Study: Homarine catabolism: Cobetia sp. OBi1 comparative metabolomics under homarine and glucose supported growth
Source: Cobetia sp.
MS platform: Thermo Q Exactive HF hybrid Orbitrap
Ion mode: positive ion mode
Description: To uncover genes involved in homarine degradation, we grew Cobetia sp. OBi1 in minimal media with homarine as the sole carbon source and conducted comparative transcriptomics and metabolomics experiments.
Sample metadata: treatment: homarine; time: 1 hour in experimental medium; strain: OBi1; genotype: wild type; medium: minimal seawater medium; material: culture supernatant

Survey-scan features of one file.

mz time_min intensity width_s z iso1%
397.166 1.88 3.3e4 7 - -
316.155 1.89 1.6e5 8 - -
134.091 1.89 1.4e5 10 - -
372.260 1.89 1.0e5 8 - -
145.134 1.89 9.8e4 8 - -
254.118 1.89 9.5e4 14 - -
139.076 1.89 8.9e4 9 - -
180.139 1.89 6.2e4 24 - -
276.217 1.89 6.2e4 16 - -
69.046 1.89 6.0e4 35 - -
263.038 1.89 5.6e4 7 - -
195.084 1.89 5.4e4 7 - -
436.343 1.89 5.3e4 33 - -
118.123 1.89 5.1e4 23 - -
252.145 1.89 5.0e4 4 - -
229.228 1.89 4.7e4 10 - -
331.152 1.89 4.7e4 4 - -
264.124 1.89 4.6e4 17 - -
135.117 1.89 4.1e4 19 - -
153.103 1.89 4.1e4 4 - -
271.097 1.91 1.5e5 9 - -
237.197 1.91 1.3e5 13 - -
520.356 1.91 1.2e5 14 - -
243.100 1.91 8.6e4 5 - -
254.082 1.91 7.4e4 6 - -
234.113 1.91 7.1e4 19 - -
229.191 1.91 6.5e4 10 - -
236.107 1.91 6.3e4 10 - -
288.290 1.91 6.1e4 52 - -
278.197 1.91 5.1e4 8 - -
134.097 1.91 4.7e4 27 - -
124.113 1.91 4.6e4 6 - -
360.146 1.91 4.6e4 26 - -
473.266 1.91 4.1e4 5 - -
227.445 1.91 4.0e4 14 - -
210.134 1.91 4.0e4 6 - -
221.081 1.91 3.9e4 8 - -
254.139 1.91 3.5e4 14 - -
536.211 1.92 1.2e5 5 - -
222.113 1.92 1.0e5 18 - -
291.137 1.92 8.8e4 6 - -
253.165 1.92 8.0e4 10 - -
137.096 1.92 6.4e4 31 - -
141.091 1.92 6.3e4 20 - -
126.055 1.92 5.6e4 15 - -
250.087 1.92 5.3e4 8 - -
144.081 1.92 5.1e4 10 - -
249.103 1.92 4.9e4 22 - -
240.124 1.92 4.7e4 6 - -
220.170 1.92 3.8e4 15 - -
140.082 1.92 3.1e4 10 - -
241.144 1.92 3.0e4 11 - -
317.128 1.94 1.6e5 8 - -
193.002 1.94 1.3e5 198 - -
162.092 1.94 1.2e5 11 - -
435.090 1.94 1.2e5 4 - -
188.107 1.94 1.0e5 13 - -
218.049 1.94 9.7e4 4 - -
490.287 1.94 9.5e4 9 - -
452.117 1.94 9.3e4 4 - -
121.029 1.94 6.4e4 6 - -
195.066 1.94 6.3e4 6 - -
256.264 1.94 3.7e4 15 - -
213.037 1.95 1.0e5 12 - -
298.157 1.95 8.8e4 12 - -
201.113 1.95 7.7e4 7 - -
172.040 1.95 7.3e4 7 - -
165.091 1.95 6.2e4 28 - -
305.158 1.95 5.3e4 4 - -
287.074 1.95 5.1e4 8 - -
109.065 1.95 4.2e4 12 - -
229.155 1.95 4.2e4 9 - -
205.086 1.95 4.0e4 11 - -
115.076 1.95 3.6e4 6 - -
521.359 1.95 3.6e4 5 - -
246.170 1.97 1.4e5 28 - -
312.229 1.97 5.0e4 22 - -
280.097 1.97 4.9e4 7 - -
354.051 1.97 4.7e4 20 - -
245.096 1.97 4.5e4 14 - -
179.128 1.98 1.3e5 7 - -
260.059 1.98 1.2e5 6 - -
340.197 1.98 6.9e4 8 - -
196.155 1.98 6.7e4 5 - -
150.055 1.98 6.3e4 7 - -
119.086 1.98 5.6e4 37 - -
163.123 1.98 5.6e4 9 - -
282.113 1.98 4.5e4 6 - -
185.137 1.98 4.1e4 7 - -
340.268 1.98 3.1e4 6 - -
343.296 2.00 1.0e5 27 - -
192.160 2.00 9.4e4 8 - -
143.107 2.00 4.3e4 8 - -
226.165 2.00 4.0e4 4 - -
251.149 2.00 3.9e4 7 - -
181.015 2.00 3.8e4 13 - -
231.048 2.01 1.2e5 11 - -
151.092 2.01 1.0e5 8 - -
177.103 2.01 8.7e4 9 - -
154.123 2.01 8.2e4 31 - -
192.102 2.01 7.0e4 26 - -
318.116 2.01 5.3e4 7 - -
284.150 2.01 5.3e4 11 - -
446.260 2.03 1.7e5 8 1 22
296.171 2.03 1.1e5 9 - -
148.076 2.03 9.6e4 11 - -
224.071 2.03 7.7e4 7 - -
226.086 2.03 7.3e4 12 - -
279.124 2.03 4.9e4 15 - -
141.984 2.03 4.3e4 16 - -
252.102 2.03 4.2e4 8 - -
386.239 2.03 4.0e4 13 - -
99.092 2.03 3.5e4 13 - -
475.298 2.03 3.4e4 10 - -
261.131 2.04 5.0e4 5 - -
225.055 2.04 4.6e4 5 - -
363.109 2.04 3.7e4 7 - -
297.202 2.04 3.5e4 7 - -
248.186 2.06 7.1e4 11 - -
211.073 2.06 6.4e4 7 - -
173.129 2.06 4.8e4 7 - -
210.197 2.06 4.3e4 8 - -
208.097 2.07 9.2e4 29 - -
404.250 2.07 8.2e4 11 - -
233.113 2.07 7.0e4 9 - -
274.213 2.07 6.2e4 5 - -
153.128 2.07 4.5e4 6 - -
135.117 2.07 4.2e4 5 - -
104.037 2.07 4.0e4 15 - -
186.149 2.09 1.5e5 11 - -
170.154 2.09 1.3e5 7 - -
353.124 2.09 1.1e5 13 - -
152.144 2.09 9.2e4 6 - -
240.104 2.09 6.5e4 24 - -
303.113 2.09 6.2e4 8 - -
134.072 2.09 5.6e4 8 - -
101.108 2.09 3.6e4 14 - -
81.071 2.09 3.1e4 8 - -
234.186 2.09 3.0e4 13 - -
174.092 2.10 5.4e4 15 - -
135.102 2.10 5.3e4 6 - -
234.170 2.10 4.1e4 11 - -
122.072 2.10 3.6e4 12 - -
252.145 2.12 1.9e5 7 - -
126.092 2.12 1.5e5 13 - -
226.050 2.12 9.1e4 13 - -
182.139 2.12 8.3e4 5 - -
115.088 2.12 5.8e4 20 - -
312.202 2.12 5.5e4 8 - -
280.064 2.12 4.0e4 4 - -
415.140 2.12 3.4e4 10 - -
279.160 2.12 3.4e4 7 - -
165.113 2.13 1.6e5 18 - -
174.113 2.13 1.3e5 8 - -
105.045 2.13 8.0e4 149 - -
160.134 2.13 7.9e4 8 - -
172.040 2.13 6.1e4 4 - -
338.057 2.13 4.8e4 13 - -
201.160 2.13 4.6e4 5 - -
302.115 2.13 4.4e4 6 - -
453.344 2.13 3.9e4 10 - -
152.082 2.13 3.4e4 6 - -
473.265 2.13 3.0e4 6 - -
220.170 2.13 2.8e4 5 - -
316.155 2.15 1.5e5 5 - -
143.118 2.15 1.3e5 7 - -
271.097 2.15 1.2e5 7 - -
160.076 2.15 1.1e5 13 - -
157.076 2.15 6.0e4 12 - -
340.084 2.15 4.4e4 7 - -
93.045 2.15 3.8e4 11 - -
186.197 2.15 3.5e4 6 - -
116.071 2.15 3.5e4 8 - -
191.045 2.15 3.3e4 5 - -
212.128 2.16 1.5e5 11 - -
95.069 2.16 1.3e5 38 - -
302.085 2.16 9.4e4 6 - -
145.076 2.16 6.2e4 6 - -
368.098 2.16 5.0e4 13 - -
285.168 2.16 4.6e4 15 - -
303.228 2.16 4.5e4 13 - -
499.187 2.16 4.2e4 5 - -
183.150 2.18 1.6e5 10 - -
360.223 2.18 1.4e5 8 - -
297.160 2.18 1.3e5 5 - -
225.091 2.18 7.1e4 5 - -
165.103 2.18 5.8e4 25 - -
340.260 2.18 5.7e4 7 - -
190.180 2.18 4.8e4 5 - -
449.338 2.18 4.7e4 11 - -
264.181 2.18 3.7e4 9 - -
396.395 2.18 3.7e4 12 - -
101.060 2.18 3.1e4 5 - -
204.123 2.20 1.6e5 7 - -
167.155 2.20 3.8e4 15 - -
252.181 2.21 1.7e5 5 - -
224.150 2.21 1.3e5 6 - -
207.123 2.21 1.1e5 6 - -
215.045 2.21 9.9e4 7 - -
131.061 2.21 6.6e4 5 - -
84.081 2.21 3.5e4 23 - -
155.118 2.23 1.9e5 10 - -
285.229 2.23 1.4e5 5 - -
254.118 2.23 1.3e5 8 - -
273.110 2.23 1.0e5 4 - -
129.066 2.23 8.4e4 9 - -
97.065 2.23 7.9e4 15 - -
252.123 2.23 6.6e4 38 - -
245.139 2.23 6.6e4 5 - -
133.076 2.23 6.6e4 6 - -
401.124 2.23 5.3e4 8 - -
86.097 2.23 5.1e4 39 - -
387.108 2.23 5.1e4 5 - -
161.071 2.23 5.0e4 8 - -
158.081 2.23 3.2e4 12 - -
214.144 2.24 1.9e5 5 - -
182.082 2.24 1.9e5 5 - -
127.087 2.24 1.8e5 5 - -
121.040 2.24 1.7e5 4 - -
198.113 2.24 1.7e5 5 - -
196.097 2.24 1.7e5 5 - -
244.155 2.24 1.7e5 4 - -
98.097 2.24 1.7e5 119 - -
91.055 2.24 1.7e5 6 - -
189.066 2.24 1.7e5 5 - -
95.086 2.24 1.7e5 9 - -
172.097 2.24 1.7e5 7 - -
210.113 2.24 1.6e5 5 - -
169.086 2.24 1.5e5 8 - -
187.097 2.24 1.5e5 6 - -
246.170 2.24 1.4e5 4 - -
167.107 2.24 1.4e5 5 - -
128.107 2.24 1.4e5 15 - -
162.113 2.24 1.4e5 3 - -
103.087 2.24 1.4e5 6 - -
228.123 2.24 1.4e5 5 - -
184.097 2.24 1.4e5 6 - -
155.070 2.24 1.3e5 5 - -
123.081 2.24 1.3e5 11 - -
226.144 2.24 1.3e5 8 - -
154.087 2.24 1.3e5 7 - -
182.118 2.24 1.3e5 29 - -
290.139 2.24 1.3e5 5 - -
224.129 2.24 1.2e5 5 - -
242.175 2.24 1.2e5 4 - -
138.128 2.24 1.2e5 4 - -
228.160 2.24 1.2e5 5 - -
199.050 2.24 1.2e5 5 - -
185.118 2.24 1.2e5 4 - -
230.139 2.24 1.1e5 8 - -
260.186 2.24 1.1e5 4 - -
276.182 2.24 1.1e5 6 - -
242.139 2.24 1.1e5 5 - -
254.160 2.24 1.1e5 5 - -
244.101 2.24 1.1e5 4 - -
164.071 2.24 1.1e5 5 - -
220.097 2.24 1.1e5 5 - -
262.165 2.24 1.0e5 5 - -
342.213 2.24 1.0e5 13 - -
178.087 2.24 1.0e5 9 - -
181.097 2.24 9.7e4 6 - -
121.102 2.24 9.7e4 5 - -
105.070 2.24 9.6e4 8 - -
247.167 2.24 9.4e4 7 - -
240.123 2.24 9.3e4 5 - -
120.056 2.24 9.1e4 7 - -
169.102 2.24 9.1e4 5 - -
238.108 2.24 9.1e4 4 - -
107.061 2.24 8.9e4 10 - -
313.178 2.24 8.6e4 7 - -
134.090 2.24 8.5e4 5 - -
256.155 2.24 8.5e4 6 - -
171.056 2.24 8.0e4 11 - -
238.144 2.24 7.8e4 8 - -
260.150 2.24 7.8e4 4 - -
99.045 2.24 7.8e4 5 - -
242.045 2.24 7.7e4 11 - -
149.096 2.24 7.7e4 4 - -
155.107 2.24 7.6e4 5 - -
213.112 2.24 7.5e4 4 - -
254.139 2.24 7.4e4 5 - -
111.081 2.24 6.9e4 4 - -
98.061 2.24 6.9e4 6 - -
226.108 2.24 6.8e4 6 - -
229.119 2.24 6.7e4 4 - -
95.050 2.24 6.6e4 49 - -
289.213 2.24 6.4e4 5 - -
218.082 2.24 6.2e4 5 - -
241.060 2.24 6.2e4 13 - -
231.134 2.24 6.2e4 5 - -
213.124 2.24 5.8e4 6 - -
136.100 2.24 5.4e4 7 - -
206.082 2.24 5.2e4 25 - -
146.118 2.24 5.2e4 15 - -
274.165 2.24 5.1e4 23 - -
141.102 2.24 5.0e4 12 - -
148.087 2.24 4.6e4 25 - -
185.129 2.24 4.3e4 9 - -
246.182 2.26 1.8e5 4 - -
107.086 2.26 1.8e5 5 - -
216.066 2.26 1.8e5 5 - -
323.182 2.26 1.7e5 4 - -
272.171 2.26 1.5e5 4 - -
360.249 2.26 1.5e5 5 - -
217.155 2.26 1.4e5 4 - -
175.051 2.26 1.4e5 3 - -
180.066 2.26 1.4e5 4 - -
190.061 2.26 1.4e5 4 - -
171.102 2.26 1.3e5 5 - -
139.087 2.26 1.3e5 5 - -
107.071 2.26 1.2e5 5 - -
135.081 2.26 1.2e5 5 - -
206.139 2.26 9.7e4 4 - -
134.060 2.26 9.2e4 5 - -
282.134 2.26 9.1e4 7 - -
193.102 2.26 8.9e4 4 - -
245.150 2.26 8.5e4 5 - -
109.065 2.26 7.6e4 8 - -
167.082 2.26 7.6e4 5 - -
169.098 2.26 7.4e4 6 - -
304.176 2.26 6.8e4 5 - -
82.066 2.26 6.8e4 13 - -
329.280 2.26 6.7e4 25 - -
128.071 2.26 6.6e4 11 - -
170.081 2.26 6.5e4 8 - -
197.071 2.26 6.4e4 18 - -
183.113 2.26 6.3e4 20 - -
213.066 2.26 5.7e4 6 - -
211.108 2.26 5.4e4 14 - -
225.124 2.26 5.3e4 11 - -
149.071 2.26 5.2e4 5 - -
227.439 2.26 5.1e4 19 - -
244.118 2.26 4.3e4 8 - -
150.055 2.27 1.8e5 5 - -
173.129 2.27 9.1e4 9 - -
192.123 2.27 5.8e4 5 - -
106.087 2.29 1.7e5 195 - -
230.248 2.29 1.4e5 55 - -
142.087 2.29 1.3e5 40 - -
89.108 2.30 1.5e5 108 - -
330.264 2.30 2.9e4 12 - -
170.027 2.30 2.8e4 10 - -
349.166 2.32 2.5e4 6 - -
126.067 2.33 8.1e4 49 - -
139.018 2.33 7.7e4 19 - -
298.163 2.33 4.8e4 20 - -
97.992 2.33 4.5e4 24 - -
149.082 2.33 4.0e4 80 - -
305.171 2.33 3.8e4 10 - -
521.169 2.33 2.8e4 10 - -
164.067 2.35 1.6e5 35 - -
499.188 2.35 1.4e5 24 - -
160.097 2.35 8.5e4 11 - -
302.115 2.35 8.5e4 68 - -
164.092 2.35 6.4e4 19 - -
208.155 2.35 5.5e4 23 - -
145.097 2.35 4.8e4 31 - -
133.064 2.35 3.6e4 9 - -
162.066 2.35 3.5e4 21 - -
258.280 2.35 3.5e4 5 - -
129.103 2.35 3.3e4 39 - -
412.993 2.35 3.3e4 26 - -
399.110 2.35 2.9e4 44 - -
315.301 2.36 7.1e4 30 - -
156.991 2.36 4.1e4 80 - -
125.038 2.36 3.9e4 14 - -
428.207 2.36 2.7e4 11 - -
117.111 2.38 4.6e4 28 - -
472.177 2.38 4.5e4 25 - -
203.139 2.38 4.0e4 21 - -
126.103 2.38 2.9e4 28 - -
127.051 2.39 6.8e4 72 - -
399.972 2.39 5.4e4 33 - -
126.078 2.39 3.0e4 24 - -
143.040 2.39 3.0e4 8 - -
344.229 2.39 2.4e4 9 - -
225.208 2.41 1.4e5 45 - -
360.180 2.41 1.2e5 119 - -
97.048 2.41 8.7e4 23 - -
141.984 2.41 3.7e4 28 - -
500.191 2.41 2.8e4 11 - -
65.027 2.41 2.6e4 9 - -
431.015 2.42 5.2e4 37 - -
99.092 2.42 4.2e4 69 - -
175.097 2.42 3.1e4 35 - -
134.072 2.42 3.0e4 10 - -
114.055 2.42 2.9e4 13 - -
446.866 2.42 2.8e4 11 - -
164.971 2.42 2.4e4 15 - -
151.012 2.44 1.2e5 31 - -
102.056 2.44 4.1e4 24 - -
343.174 2.44 3.2e4 24 - -
275.118 2.44 3.0e4 5 - -
179.036 2.44 2.5e4 5 - -
163.039 2.44 2.4e4 5 - -
149.060 2.44 2.1e4 6 - -
103.956 2.45 1.4e5 24 - -
105.954 2.45 7.5e4 23 - -
372.961 2.45 4.5e4 40 - -
141.114 2.45 3.8e4 60 - -
